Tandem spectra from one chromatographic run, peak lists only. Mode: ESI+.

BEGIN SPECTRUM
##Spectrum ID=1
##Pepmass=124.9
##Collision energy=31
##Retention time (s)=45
m/z intensidad
54.2 67
67.2 135
68.5 226
69.2 146
79.2 103
80.1 64
81.1 463
82.2 658
83.2 203
84.1 88
96.1 290
97.2 999
106.1 266
107.1 912
108.1 135
109.1 313
110.2 43
116.2 76
125.1 122
END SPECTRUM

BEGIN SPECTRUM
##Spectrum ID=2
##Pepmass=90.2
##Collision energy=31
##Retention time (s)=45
m/z intensidad
61.9 648
72.2 999
END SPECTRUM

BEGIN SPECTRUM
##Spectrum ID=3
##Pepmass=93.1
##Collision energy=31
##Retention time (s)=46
m/z intensidad
57.1 83
75.1 999
END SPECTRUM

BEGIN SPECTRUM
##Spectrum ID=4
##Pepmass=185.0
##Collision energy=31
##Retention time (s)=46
m/z intensidad
75.2 45
93.2 999
167.1 48
END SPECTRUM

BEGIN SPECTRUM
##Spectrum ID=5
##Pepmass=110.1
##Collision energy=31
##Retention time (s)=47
m/z intensidad
93.1 999
101.2 61
END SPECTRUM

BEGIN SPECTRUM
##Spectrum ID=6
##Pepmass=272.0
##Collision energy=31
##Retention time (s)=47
m/z intensidad
93.1 74
254.4 168
255.0 999
END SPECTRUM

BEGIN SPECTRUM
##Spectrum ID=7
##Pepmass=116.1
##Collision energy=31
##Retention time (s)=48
m/z intensidad
70.1 999
END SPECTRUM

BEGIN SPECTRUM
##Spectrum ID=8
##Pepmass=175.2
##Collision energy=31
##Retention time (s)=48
m/z intensidad
70.2 52
112.1 999
129.0 778
157.1 269
END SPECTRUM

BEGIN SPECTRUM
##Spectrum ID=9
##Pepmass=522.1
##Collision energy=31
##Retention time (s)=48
m/z intensidad
324.9 734
342.8 107
485.9 231
486.7 999
504.7 113
END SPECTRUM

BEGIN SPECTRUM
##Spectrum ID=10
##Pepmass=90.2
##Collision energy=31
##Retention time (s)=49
m/z intensidad
61.8 334
72.0 999
73.1 97
END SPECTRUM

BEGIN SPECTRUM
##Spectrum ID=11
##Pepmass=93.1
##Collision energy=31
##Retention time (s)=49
m/z intensidad
57.1 69
75.2 999
END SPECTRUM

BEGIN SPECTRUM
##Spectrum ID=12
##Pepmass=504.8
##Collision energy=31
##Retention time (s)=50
m/z intensidad
184.9 118
195.9 100
243.2 44
261.0 141
281.3 309
282.3 275
283.4 227
292.3 84
315.1 64
341.0 76
357.7 127
376.0 52
377.4 122
390.3 109
398.2 299
399.1 276
404.0 251
404.6 72
405.9 240
444.0 92
451.7 184
461.7 173
486.4 80
487.1 999
488.3 253
495.9 205
END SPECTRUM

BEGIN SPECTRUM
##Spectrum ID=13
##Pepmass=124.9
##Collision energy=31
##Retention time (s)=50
m/z intensidad
67.0 47
68.2 70
69.2 67
81.2 144
83.1 75
96.1 204
97.1 435
106.1 168
107.2 999
108.1 105
109.1 43
125.2 81
END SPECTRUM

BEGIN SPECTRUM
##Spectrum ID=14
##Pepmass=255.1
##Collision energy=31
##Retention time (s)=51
m/z intensidad
123.2 999
END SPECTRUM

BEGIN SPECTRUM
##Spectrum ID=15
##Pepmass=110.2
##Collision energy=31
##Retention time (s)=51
m/z intensidad
55.1 48
67.1 198
81.3 87
82.1 99
83.1 189
93.0 999
110.1 40
END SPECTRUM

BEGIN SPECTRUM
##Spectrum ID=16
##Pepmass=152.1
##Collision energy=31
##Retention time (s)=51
m/z intensidad
89.1 83
91.3 72
93.2 89
102.2 50
105.2 68
107.1 680
108.2 189
109.1 346
110.2 69
121.1 49
123.1 530
124.1 184
125.1 60
133.1 264
134.1 215
135.0 999
END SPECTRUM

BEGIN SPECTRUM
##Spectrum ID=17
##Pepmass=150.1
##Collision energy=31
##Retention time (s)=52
m/z intensidad
86.2 72
90.2 240
103.1 237
104.2 176
105.2 76
107.3 44
108.1 68
109.1 42
112.2 74
121.4 207
122.2 184
123.2 390
131.1 774
132.1 961
133.2 999
150.1 910
END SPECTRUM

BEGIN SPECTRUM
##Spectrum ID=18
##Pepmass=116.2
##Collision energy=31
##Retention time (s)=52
m/z intensidad
70.1 999
END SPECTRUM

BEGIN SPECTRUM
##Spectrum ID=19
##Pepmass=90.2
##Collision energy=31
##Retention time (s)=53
m/z intensidad
57.2 44
60.7 95
61.5 209
62.1 501
72.0 999
73.2 46
END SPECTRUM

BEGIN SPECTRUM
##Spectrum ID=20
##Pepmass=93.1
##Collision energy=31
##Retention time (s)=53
m/z intensidad
57.1 68
75.2 999
END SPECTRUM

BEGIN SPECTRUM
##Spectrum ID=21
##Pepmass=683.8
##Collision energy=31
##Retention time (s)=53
m/z intensidad
191.2 615
281.1 154
325.4 273
341.3 999
429.2 539
444.8 327
540.0 87
544.4 766
586.3 384
601.5 497
639.3 915
648.2 658
648.9 593
653.3 374
654.4 642
665.1 592
END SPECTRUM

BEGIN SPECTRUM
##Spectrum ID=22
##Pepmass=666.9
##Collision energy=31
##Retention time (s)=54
m/z intensidad
224.3 95
251.2 135
286.3 230
324.9 322
343.1 202
364.2 112
450.9 509
468.2 155
476.2 286
480.2 147
481.0 53
486.6 537
487.3 65
490.2 132
504.9 75
535.1 84
536.7 124
551.1 160
553.2 182
569.5 86
577.3 249
620.1 462
647.2 270
648.1 979
649.4 999
650.2 192
END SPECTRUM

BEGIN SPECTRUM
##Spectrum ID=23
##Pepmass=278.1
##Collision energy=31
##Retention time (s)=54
m/z intensidad
260.1 999
END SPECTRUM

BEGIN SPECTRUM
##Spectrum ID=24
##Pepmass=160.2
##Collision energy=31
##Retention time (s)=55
m/z intensidad
60.1 735
83.0 79
101.1 999
102.1 44
END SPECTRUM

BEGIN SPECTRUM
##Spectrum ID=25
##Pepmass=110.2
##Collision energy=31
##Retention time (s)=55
m/z intensidad
67.1 186
68.1 60
81.1 135
82.2 155
83.1 90
92.2 70
93.1 999
95.0 47
END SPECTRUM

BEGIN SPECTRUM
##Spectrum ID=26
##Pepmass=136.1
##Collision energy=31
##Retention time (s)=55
m/z intensidad
81.1 18
89.1 353
90.2 93
91.1 33
93.2 313
95.2 21
99.1 27
107.1 415
108.2 110
109.2 67
113.8 65
117.3 181
118.0 276
119.1 157
127.8 19
136.1 999
END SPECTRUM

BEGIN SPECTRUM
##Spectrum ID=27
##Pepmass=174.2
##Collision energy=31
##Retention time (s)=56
m/z intensidad
70.2 45
112.1 44
114.1 999
155.7 160
END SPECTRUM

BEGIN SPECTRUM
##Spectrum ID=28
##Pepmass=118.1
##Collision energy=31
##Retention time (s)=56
m/z intensidad
72.1 999
END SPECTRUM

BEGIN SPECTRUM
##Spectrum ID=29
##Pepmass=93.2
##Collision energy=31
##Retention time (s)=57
m/z intensidad
57.2 96
75.2 999
END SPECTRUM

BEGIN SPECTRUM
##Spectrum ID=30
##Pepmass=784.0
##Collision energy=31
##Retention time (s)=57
m/z intensidad
271.0 67
288.8 76
324.9 999
485.9 118
486.7 839
504.7 57
648.7 152
666.7 76
END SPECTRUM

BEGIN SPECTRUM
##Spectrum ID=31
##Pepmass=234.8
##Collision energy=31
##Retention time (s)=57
m/z intensidad
118.1 999
217.1 55
END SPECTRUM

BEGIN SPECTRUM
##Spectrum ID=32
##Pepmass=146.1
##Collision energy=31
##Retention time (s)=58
m/z intensidad
60.2 123
85.1 295
86.1 299
87.1 826
99.1 49
104.1 689
127.1 268
128.1 999
129.0 448
END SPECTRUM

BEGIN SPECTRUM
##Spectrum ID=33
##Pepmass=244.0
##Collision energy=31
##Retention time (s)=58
m/z intensidad
112.1 999
END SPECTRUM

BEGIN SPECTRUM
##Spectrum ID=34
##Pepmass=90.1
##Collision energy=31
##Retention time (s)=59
m/z intensidad
72.2 999
END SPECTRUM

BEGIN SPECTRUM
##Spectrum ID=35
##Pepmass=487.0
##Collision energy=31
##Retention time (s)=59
m/z intensidad
244.0 999
END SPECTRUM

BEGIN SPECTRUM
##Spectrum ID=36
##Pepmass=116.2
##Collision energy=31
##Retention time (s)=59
m/z intensidad
70.1 999
END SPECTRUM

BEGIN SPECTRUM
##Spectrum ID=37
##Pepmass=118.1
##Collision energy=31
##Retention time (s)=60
m/z intensidad
72.1 999
END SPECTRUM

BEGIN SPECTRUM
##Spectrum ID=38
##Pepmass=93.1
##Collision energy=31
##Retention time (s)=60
m/z intensidad
57.1 124
75.1 999
END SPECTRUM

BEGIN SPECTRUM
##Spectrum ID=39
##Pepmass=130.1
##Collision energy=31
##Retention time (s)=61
m/z intensidad
84.1 999
112.0 248
END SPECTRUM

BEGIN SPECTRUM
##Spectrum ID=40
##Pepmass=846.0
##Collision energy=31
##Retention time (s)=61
m/z intensidad
324.9 290
432.1 244
480.9 300
486.9 507
554.9 192
649.1 344
649.8 364
666.1 125
666.8 190
703.5 90
715.5 288
774.7 484
811.1 755
813.5 126
828.9 999
END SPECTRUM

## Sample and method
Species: Rattus norvegicus
Mass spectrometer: Thermo Q Exactive Orbitrap
Sample: material: brain tissue; method: positive mode, reversed phase C18-PFP; chromatography: Reversed phase; ACE Excel 2 C18-PFP (100 x 2.1mm, 2um)
Data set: Cocaine administration and withdrawal
